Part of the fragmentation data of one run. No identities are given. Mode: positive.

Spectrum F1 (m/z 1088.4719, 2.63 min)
peak_mz;rel_int
215.1390;196
230.0770;211
245.1131;965
287.0984;349
330.1658;193
360.1400;356
385.0987;451
402.1253;999
487.2147;196
515.2093;286
581.2194;468
598.2467;502
599.2292;248
616.2576;213

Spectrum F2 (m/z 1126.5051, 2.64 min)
peak_mz;rel_int
183.1492;94
211.1438;119
228.1706;370
301.1755;83
385.1393;98
454.1617;50
462.1290;54
480.2802;73
498.2914;59
566.1866;73
576.1730;60
594.1829;233
612.1934;999
613.1965;150

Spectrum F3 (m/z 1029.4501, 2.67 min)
peak_mz;rel_int
183.1491;177
211.1440;258
228.1706;999
288.1552;62
313.1504;60
339.2389;83
356.2177;47
385.2078;60
426.2343;53
470.2973;54
480.2815;170
497.3083;51
498.2918;177
515.3185;82

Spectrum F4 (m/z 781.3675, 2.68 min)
peak_mz;rel_int
115.0865;46
183.1491;172
211.1439;254
228.1706;999
229.1743;151
284.1600;63
339.2388;66
426.2343;46
480.2815;104
481.2847;55
497.3081;47
498.2901;135
499.2946;56
515.3184;71

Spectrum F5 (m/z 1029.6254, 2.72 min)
peak_mz;rel_int
183.1492;171
211.1441;246
228.1707;999
229.1743;59
288.1552;58
313.1506;57
339.2391;73
385.2079;50
426.2343;49
470.2973;46
480.2817;168
497.3085;52
498.2918;174
515.3184;95

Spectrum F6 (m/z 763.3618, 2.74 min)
peak_mz;rel_int
115.0865;47
183.1491;407
211.1440;500
212.1028;132
228.1706;999
229.1743;59
256.1653;62
266.1497;145
284.1603;304
297.1919;105
325.1868;54
369.2494;82
379.2338;95
397.2442;95

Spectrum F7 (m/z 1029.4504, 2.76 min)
peak_mz;rel_int
115.0865;45
183.1491;181
211.1440;262
228.1706;999
229.1744;44
288.1551;52
313.1504;54
339.2386;50
426.2346;41
470.2975;42
480.2815;190
497.3082;157
498.2899;133
515.3185;68

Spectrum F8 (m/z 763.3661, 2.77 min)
peak_mz;rel_int
183.1491;484
211.1440;537
213.0868;775
228.1706;999
230.1134;295
270.1082;536
284.1603;410
287.0984;277
312.1552;390
366.1406;242
463.1569;289
481.1675;614
499.1781;298
580.2359;276

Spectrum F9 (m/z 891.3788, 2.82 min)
peak_mz;rel_int
185.0921;76
213.0868;258
217.1335;112
245.1283;77
312.1553;56
318.1293;363
328.1140;54
360.1553;999
361.1591;81
398.1311;69
433.1561;146
475.1827;96
572.2350;50
677.2767;177

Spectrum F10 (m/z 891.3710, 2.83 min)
peak_mz;rel_int
185.0918;64
213.0869;217
217.1335;97
245.1286;77
300.1186;55
318.1294;350
328.1138;53
360.1553;999
361.1585;107
433.1566;142
475.1822;94
572.2351;56
574.2509;50
677.2775;193

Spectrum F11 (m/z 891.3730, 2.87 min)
peak_mz;rel_int
185.0920;47
213.0869;229
217.1336;132
245.1284;65
300.1183;45
318.1294;283
328.1141;94
360.1554;999
361.1591;120
433.1564;122
475.1823;117
574.2500;53
677.2766;162
678.2770;45

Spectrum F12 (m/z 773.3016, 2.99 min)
peak_mz;rel_int
537.2240;375
538.2260;55
554.1667;123
591.2358;42
619.2293;148
637.2401;451
638.2429;85
671.2712;39
673.2880;533
674.2905;116
755.2930;159
756.2960;50
771.2889;33
773.3038;999

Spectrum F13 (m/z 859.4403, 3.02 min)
peak_mz;rel_int
213.1598;388
229.1183;384
247.1288;392
286.1394;446
302.0981;750
369.1763;747
387.1878;553
397.1718;628
401.1663;619
415.1818;839
486.2566;422
496.2405;576
514.2501;999
613.3196;587

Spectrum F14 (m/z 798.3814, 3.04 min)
peak_mz;rel_int
155.0814;78
212.1030;86
269.1240;114
286.1508;200
300.1298;61
323.1343;72
352.1614;74
379.1720;55
380.1559;149
397.1829;999
398.1878;93
495.2190;70
512.2461;412
513.2487;69

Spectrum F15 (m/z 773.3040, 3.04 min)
peak_mz;rel_int
417.1984;39
527.2403;34
537.2240;372
538.2271;61
554.1663;103
591.2365;41
619.2296;149
637.2402;442
638.2424;79
671.2710;48
673.2882;521
674.2917;126
755.2930;174
773.3034;999

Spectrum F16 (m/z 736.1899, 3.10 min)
peak_mz;rel_int
117.0544;31
120.0113;999
246.0434;41
264.0535;32
266.0693;35
277.0854;30
282.0641;272
284.0795;48
291.0471;359
292.0506;33
309.0578;140
398.1047;37

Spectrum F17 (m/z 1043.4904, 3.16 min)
peak_mz;rel_int
171.1128;74
181.0972;73
199.1076;174
229.1547;449
268.1286;106
286.1396;80
344.1814;95
373.1710;164
456.2445;74
553.2618;157
571.2723;999
572.2744;88
700.3130;99
799.4207;96

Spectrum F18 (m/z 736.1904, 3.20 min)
peak_mz;rel_int
120.0113;489
228.0320;39
246.0429;87
264.0533;47
266.0691;47
277.0857;43
282.0640;999
283.0672;65
284.0793;48
291.0472;522
292.0506;56
309.0578;265
398.1054;68
542.1475;37

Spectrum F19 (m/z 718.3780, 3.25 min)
peak_mz;rel_int
201.1020;222
201.1229;151
219.1338;123
300.1339;999
301.1379;112
419.2495;122
500.2499;94

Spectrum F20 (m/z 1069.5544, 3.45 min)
peak_mz;rel_int
229.1180;60
269.1246;53
280.1652;93
286.1395;185
356.1564;82
374.1669;999
375.1703;71
399.2234;91
413.2028;99
487.2516;107
583.3085;57
671.3358;387
672.3379;55
678.3808;59

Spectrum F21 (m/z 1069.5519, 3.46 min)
peak_mz;rel_int
280.1654;84
286.1398;184
356.1558;84
374.1670;999
375.1707;68
399.2234;91
413.2038;108
487.2504;115
565.2968;83
668.3965;60
671.3354;390
672.3398;59
678.3823;71
696.3908;69

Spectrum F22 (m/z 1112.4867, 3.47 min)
peak_mz;rel_int
154.1227;104
183.1491;637
211.1439;519
228.1707;999
534.1612;435
552.1721;179
562.1573;243
663.2035;250
702.2175;132
720.2274;226
738.2335;140
821.3088;152
831.2918;206
849.3098;213

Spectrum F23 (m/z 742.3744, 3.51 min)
peak_mz;rel_int
159.0529;17
223.1053;13
242.1264;37
323.2053;39
342.1425;71
423.2214;75
441.2324;10
442.2424;44
524.2481;11
542.2581;143
543.2610;23
642.3585;299
643.3611;51
742.3746;999

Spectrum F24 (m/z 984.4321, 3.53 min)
peak_mz;rel_int
115.0866;48
183.1492;281
211.1440;318
228.1707;999
288.1552;68
313.1503;69
339.2389;72
356.2183;48
367.1977;46
385.2076;56
426.2343;52
470.2974;46
480.2820;175
498.2915;131

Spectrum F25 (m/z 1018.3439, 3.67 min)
peak_mz;rel_int
111.1483;45
475.1533;59
1000.3350;999
1001.3387;226
1018.3453;173

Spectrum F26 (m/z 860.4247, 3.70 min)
peak_mz;rel_int
215.1390;99
217.0818;119
227.1754;57
243.1338;277
245.0767;490
259.0923;61
354.1659;51
356.1090;74
356.2192;54
372.1761;51
374.1193;999
459.2081;88
469.1931;63
487.2034;326

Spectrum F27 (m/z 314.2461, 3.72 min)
peak_mz;rel_int
110.0600;222
232.2057;32
240.2069;65
250.2164;244
252.2432;248
258.2062;40
260.2007;56
278.2112;979
279.2148;112
296.2215;248
314.2435;999

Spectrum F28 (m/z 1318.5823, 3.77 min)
peak_mz;rel_int
183.1492;611
211.1440;502
228.1707;999
608.2029;287
626.2126;179
636.1967;175
722.2449;252
737.2450;229
740.2550;288
750.2374;189
758.2674;170
794.2661;233
908.3092;205
926.3180;155

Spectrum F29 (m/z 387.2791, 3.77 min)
peak_mz;rel_int
211.1327;161
224.2118;41
267.2430;33
306.2538;40
306.2901;42
323.2803;999
324.2837;112
368.2906;55
387.2789;764

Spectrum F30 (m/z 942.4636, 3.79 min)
peak_mz;rel_int
288.1917;116
356.2538;95
516.3282;224
560.3537;315
604.3950;85
622.4065;164
790.4623;155
808.4744;465
809.4783;112
826.4847;733
827.4879;169
844.4948;999
845.4971;291
862.5056;177

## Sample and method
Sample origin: Streptomyces sp.
Instrument: Q Exactive
Time: 14 days
Material: culture extract
Method: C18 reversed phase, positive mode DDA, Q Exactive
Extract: methanol
Medium: ISP-2 agar
Title: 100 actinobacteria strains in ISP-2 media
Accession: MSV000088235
